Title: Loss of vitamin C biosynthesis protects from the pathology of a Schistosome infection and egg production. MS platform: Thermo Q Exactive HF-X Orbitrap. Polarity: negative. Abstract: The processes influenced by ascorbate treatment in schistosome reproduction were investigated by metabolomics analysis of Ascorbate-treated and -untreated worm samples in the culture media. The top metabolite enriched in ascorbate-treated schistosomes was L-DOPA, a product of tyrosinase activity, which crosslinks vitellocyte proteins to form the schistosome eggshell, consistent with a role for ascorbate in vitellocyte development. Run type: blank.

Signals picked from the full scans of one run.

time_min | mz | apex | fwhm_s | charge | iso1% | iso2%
2.24 | 157.123 | 7.0e6 | 14 | - | - | -
2.24 | 166.054 | 3.0e6 | 16 | - | - | -
2.26 | 94.981 | 1.4e7 | 15 | - | - | -
2.28 | 87.045 | 8.1e6 | 13 | - | - | -
2.40 | 114.936 | 1.8e7 | 11 | - | - | -
2.40 | 94.981 | 8.4e6 | 7 | - | - | -
2.44 | 94.981 | 7.8e6 | 17 | - | - | -
2.44 | 143.108 | 2.6e6 | 33 | - | - | -
2.44 | 155.108 | 2.3e6 | 40 | - | - | -
2.55 | 135.945 | 6.3e6 | 11 | - | - | -
2.57 | 255.233 | 7.7e7 | 13 | 1 | 17 | -
2.57 | 114.936 | 2.3e7 | 9 | - | - | -
2.57 | 87.045 | 9.6e6 | 17 | - | - | -
2.57 | 127.040 | 8.8e6 | 32 | 1 | 6 | -
2.57 | 325.185 | 6.9e6 | 57 | 1 | 19 | 2
2.57 | 311.169 | 6.0e6 | 57 | - | - | -
2.57 | 253.145 | 2.6e6 | 22 | 1 | 17 | -
2.57 | 209.155 | 2.5e6 | 19 | - | - | -
2.57 | 83.050 | 1.9e6 | 31 | - | - | -
2.61 | 116.934 | 1.4e7 | 15 | - | - | -
2.61 | 94.981 | 5.0e6 | 3 | - | - | -
2.61 | 297.153 | 2.2e6 | 55 | 1 | 15 | -
2.63 | 114.936 | 3.8e7 | 11 | - | - | -
2.66 | 87.045 | 9.2e6 | 6 | - | - | -
2.66 | 123.902 | 4.2e6 | 15 | - | - | -
2.68 | 135.971 | 3.2e7 | 3 | 1 | 5 | 12
2.68 | 116.934 | 1.8e7 | 8 | 1 | 1 | -
2.68 | 115.076 | 1.2e7 | 9 | - | - | -
2.68 | 147.947 | 2.8e6 | 14 | - | - | -
2.68 | 112.986 | 2.1e6 | 17 | - | - | -
2.68 | 149.905 | 1.9e6 | 13 | - | - | -
2.70 | 129.092 | 1.6e7 | 13 | 1 | 6 | -
2.70 | 173.950 | 3.3e6 | 11 | - | - | -
2.70 | 192.049 | 3.2e6 | 3 | - | - | -
2.70 | 206.960 | 2.0e6 | 13 | - | - | -
2.72 | 99.009 | 4.0e6 | 24 | - | - | -
2.72 | 196.011 | 2.3e6 | 8 | - | - | -
2.72 | 137.024 | 2.3e6 | 3 | - | - | -
2.72 | 185.118 | 2.2e6 | 9 | - | - | -
2.72 | 99.045 | 2.0e6 | 40 | - | - | -
2.74 | 135.971 | 9.3e7 | 5 | 1 | 2 | 4
2.74 | 115.076 | 6.4e7 | 3 | 1 | 5 | -
2.74 | 180.034 | 3.9e7 | 6 | 1 | 4 | 3
2.74 | 171.103 | 2.5e7 | 6 | 1 | 10 | -
2.74 | 192.049 | 1.8e7 | 5 | 1 | 14 | -
2.74 | 129.056 | 1.3e7 | 44 | 1 | 5 | -
2.74 | 333.092 | 1.2e7 | 6 | 1 | 16 | 4
2.74 | 283.119 | 9.9e6 | 5 | 1 | 16 | -
2.74 | 207.012 | 8.6e6 | 5 | 1 | 13 | 6
2.74 | 173.118 | 7.3e6 | 5 | 1 | 8 | -
2.74 | 94.981 | 6.9e6 | 9 | - | - | -
2.74 | 139.007 | 6.6e6 | 6 | - | - | -
2.74 | 163.076 | 4.6e6 | 5 | - | - | -
2.74 | 127.076 | 4.2e6 | 5 | - | - | -
2.74 | 289.102 | 3.3e6 | 6 | - | - | -
2.74 | 343.140 | 2.4e6 | 6 | - | - | -
2.74 | 141.092 | 2.0e6 | 6 | - | - | -
2.74 | 282.208 | 2.0e6 | 6 | 1 | 19 | -
2.74 | 159.103 | 1.9e6 | 5 | - | - | -
2.76 | 171.012 | 9.4e7 | 5 | 1 | 7 | 4
2.76 | 242.176 | 2.1e7 | 5 | 1 | 13 | -
2.76 | 248.080 | 1.9e7 | 6 | 2 | 27 | -
2.76 | 185.082 | 1.7e7 | 6 | 1 | 9 | -
2.76 | 101.061 | 1.6e7 | 8 | 1 | 4 | -
2.76 | 145.087 | 8.3e6 | 5 | - | - | -
2.76 | 149.061 | 6.5e6 | 5 | - | - | -
2.76 | 157.087 | 4.8e6 | 5 | 1 | 9 | -
2.76 | 195.066 | 4.0e6 | 5 | - | - | -
2.76 | 199.098 | 3.8e6 | 5 | - | - | -
2.76 | 255.088 | 3.7e6 | 5 | 2 | 23 | -
2.76 | 113.061 | 3.0e6 | 5 | - | - | -
2.76 | 187.098 | 2.9e6 | 6 | - | - | -
2.76 | 582.378 | 2.8e6 | 6 | 1 | 28 | -
2.76 | 151.076 | 2.4e6 | 5 | - | - | -
2.76 | 153.056 | 2.4e6 | 5 | - | - | -
2.76 | 262.096 | 2.1e6 | 3 | - | - | -
2.76 | 281.060 | 2.1e6 | 5 | 2 | 25 | -
2.76 | 554.346 | 1.9e6 | 5 | 1 | 27 | -
2.76 | 143.071 | 1.9e6 | 16 | - | - | -
2.78 | 135.045 | 4.6e8 | 6 | 1 | 9 | -
2.78 | 165.019 | 1.1e7 | 34 | 1 | 9 | -
2.78 | 87.045 | 1.0e7 | 6 | - | - | -
2.78 | 107.050 | 2.5e6 | 7 | - | - | -
2.78 | 131.071 | 2.2e6 | 16 | - | - | -
2.80 | 293.080 | 4.2e6 | 32 | 1 | 19 | -
2.80 | 231.033 | 2.5e6 | 32 | 1 | 10 | -
2.83 | 87.045 | 1.1e7 | 7 | - | - | -
2.83 | 117.056 | 8.6e6 | 44 | 1 | 5 | -
2.83 | 217.048 | 3.6e6 | 34 | 1 | 12 | -
2.83 | 119.035 | 3.4e6 | 8 | - | - | -
2.83 | 135.074 | 3.4e6 | 14 | 1 | 9 | -
2.85 | 135.945 | 1.2e7 | 14 | - | - | -
2.85 | 137.940 | 4.1e6 | 40 | - | - | -
2.85 | 135.015 | 3.7e6 | 11 | - | - | -
2.87 | 94.981 | 2.3e7 | 11 | - | - | -
2.89 | 233.105 | 2.4e6 | 15 | 1 | 12 | -
2.91 | 166.054 | 6.5e6 | 27 | - | - | -
2.91 | 168.989 | 5.4e6 | 14 | - | - | -
2.95 | 114.936 | 2.4e6 | 10 | - | - | -
2.97 | 135.016 | 2.8e6 | 9 | - | - | -
3.01 | 94.981 | 2.3e7 | 5 | - | - | -
3.01 | 119.035 | 5.1e6 | 5 | - | - | -
3.04 | 76.970 | 2.2e6 | 8 | - | - | -
3.06 | 135.045 | 2.4e8 | 7 | 1 | 0 | -
3.06 | 172.958 | 5.6e6 | 32 | - | - | -
3.08 | 255.233 | 2.4e7 | 18 | - | - | -
3.12 | 135.016 | 3.2e6 | 11 | 1 | 8 | 7
3.14 | 135.945 | 1.1e7 | 14 | - | - | -
3.14 | 101.061 | 7.7e6 | 7 | - | - | -
3.16 | 135.045 | 2.3e8 | 8 | - | - | -
3.16 | 114.936 | 2.9e6 | 10 | - | - | -
3.18 | 168.989 | 4.3e6 | 11 | - | - | -
3.21 | 94.981 | 2.6e7 | 9 | - | - | -
3.21 | 155.002 | 1.4e7 | 16 | - | - | -
3.21 | 135.945 | 1.2e7 | 14 | - | - | -
3.27 | 135.045 | 1.5e8 | 7 | - | - | -
3.27 | 99.009 | 7.0e6 | 8 | - | - | -
3.29 | 353.049 | 6.6e7 | 16 | 1 | 20 | 4
3.29 | 375.031 | 4.1e6 | 16 | 1 | 20 | 5
3.29 | 76.970 | 3.3e6 | 23 | - | - | -
3.29 | 149.024 | 2.2e6 | 40 | - | - | -
3.31 | 121.030 | 2.7e7 | 32 | 1 | 7 | -
3.31 | 116.929 | 3.3e6 | 14 | - | - | -
3.40 | 121.030 | 2.2e7 | 6 | - | - | -
3.40 | 87.045 | 1.1e7 | 11 | 1 | 3 | -
3.42 | 94.981 | 1.2e7 | 6 | - | - | -
3.44 | 85.030 | 3.7e6 | 24 | - | - | -
3.46 | 87.045 | 1.0e7 | 5 | - | - | -
3.48 | 121.030 | 2.4e7 | 9 | - | - | -
3.52 | 87.045 | 1.0e7 | 3 | - | - | -
3.52 | 101.061 | 3.4e6 | 8 | - | - | -
3.56 | 87.045 | 9.9e6 | 5 | - | - | -
3.56 | 168.989 | 6.0e6 | 29 | - | - | -
3.56 | 156.991 | 2.3e6 | 20 | - | - | -
3.58 | 121.030 | 2.2e7 | 7 | - | - | -
3.58 | 94.981 | 5.3e6 | 10 | - | - | -
3.60 | 87.045 | 8.9e6 | 6 | - | - | -
3.60 | 85.030 | 4.8e6 | 8 | - | - | -
3.62 | 101.061 | 3.2e6 | 13 | - | - | -
3.65 | 121.030 | 1.7e7 | 5 | - | - | -
3.69 | 121.030 | 2.1e7 | 9 | - | - | -
3.69 | 119.035 | 6.3e6 | 7 | - | - | -
3.71 | 87.045 | 8.9e6 | 7 | - | - | -
3.75 | 121.030 | 1.2e7 | 5 | - | - | -
3.77 | 87.045 | 8.9e6 | 9 | - | - | -
3.83 | 119.035 | 7.1e6 | 5 | - | - | -
3.85 | 129.056 | 5.9e6 | 5 | - | - | -
3.87 | 85.030 | 6.3e6 | 21 | 1 | 3 | -
3.88 | 119.035 | 8.2e6 | 6 | - | - | -
3.92 | 384.972 | 7.9e6 | 118 | - | - | -
3.92 | 168.989 | 6.1e6 | 17 | - | - | -
3.92 | 101.061 | 3.4e6 | 12 | - | - | -
3.94 | 119.035 | 8.4e6 | 10 | - | - | -
3.94 | 94.981 | 1.9e6 | 7 | - | - | -
3.98 | 99.009 | 2.9e6 | 5 | - | - | -
4.00 | 85.030 | 6.0e6 | 6 | - | - | -
4.04 | 94.981 | 2.1e6 | 21 | - | - | -
4.08 | 85.030 | 5.9e6 | 16 | - | - | -
4.10 | 255.233 | 2.0e7 | 14 | - | - | -
4.10 | 168.989 | 5.7e6 | 14 | - | - | -
4.10 | 135.045 | 2.8e6 | 9 | - | - | -
4.17 | 119.035 | 9.3e6 | 14 | - | - | -
4.19 | 135.045 | 2.5e6 | 64 | - | - | -
4.23 | 85.030 | 3.6e6 | 9 | - | - | -
4.37 | 255.233 | 2.1e7 | 8 | 1 | 18 | -
4.37 | 101.061 | 3.2e6 | 19 | - | - | -
4.41 | 73.029 | 2.4e6 | 19 | - | - | -
4.43 | 168.989 | 4.9e6 | 13 | - | - | -
4.50 | 87.009 | 4.9e6 | 5 | - | - | -
4.54 | 119.035 | 1.1e7 | 6 | - | - | -
4.54 | 135.971 | 2.7e6 | 14 | - | - | -
4.56 | 101.061 | 2.9e6 | 15 | - | - | -
4.58 | 115.040 | 2.0e6 | 15 | - | - | -
4.60 | 87.009 | 9.5e6 | 6 | 1 | 3 | 1
4.64 | 87.009 | 1.1e7 | 9 | 1 | 2 | 1
4.74 | 135.971 | 2.4e6 | 10 | - | - | -
4.81 | 119.035 | 1.1e7 | 8 | - | - | -
4.81 | 101.061 | 2.5e6 | 10 | - | - | -
4.85 | 89.024 | 2.2e6 | 6 | - | - | -
4.87 | 87.009 | 2.2e6 | 13 | - | - | -
4.93 | 119.035 | 1.2e7 | 6 | - | - | -
4.95 | 146.966 | 1.5e7 | 10 | - | - | -
4.97 | 164.072 | 1.1e7 | 14 | 1 | 8 | -
4.99 | 101.061 | 2.5e6 | 7 | - | - | -
5.05 | 197.852 | 1.9e6 | 8 | 1 | 7 | -
5.08 | 209.949 | 1.1e7 | 7 | 1 | 12 | 12
5.10 | 130.087 | 1.2e7 | 10 | - | - | -
5.10 | 201.026 | 2.0e6 | 9 | - | - | -
5.10 | 195.855 | 2.0e6 | 10 | - | - | -
5.12 | 146.966 | 1.8e7 | 20 | 1 | 0 | -
5.14 | 255.233 | 2.5e7 | 25 | 1 | 18 | -
5.14 | 168.989 | 2.6e6 | 7 | - | - | -
5.16 | 284.268 | 2.6e6 | 105 | - | - | -
5.16 | 101.061 | 2.2e6 | 8 | - | - | -
5.18 | 119.035 | 1.4e7 | 7 | - | - | -
5.20 | 89.024 | 6.7e6 | 8 | - | - | -
5.22 | 141.017 | 2.4e7 | 25 | 1 | 3 | -
5.22 | 156.991 | 6.4e6 | 51 | 1 | 4 | 1
5.24 | 130.087 | 2.4e7 | 7 | 1 | 5 | -
5.26 | 89.024 | 1.4e7 | 5 | - | - | -
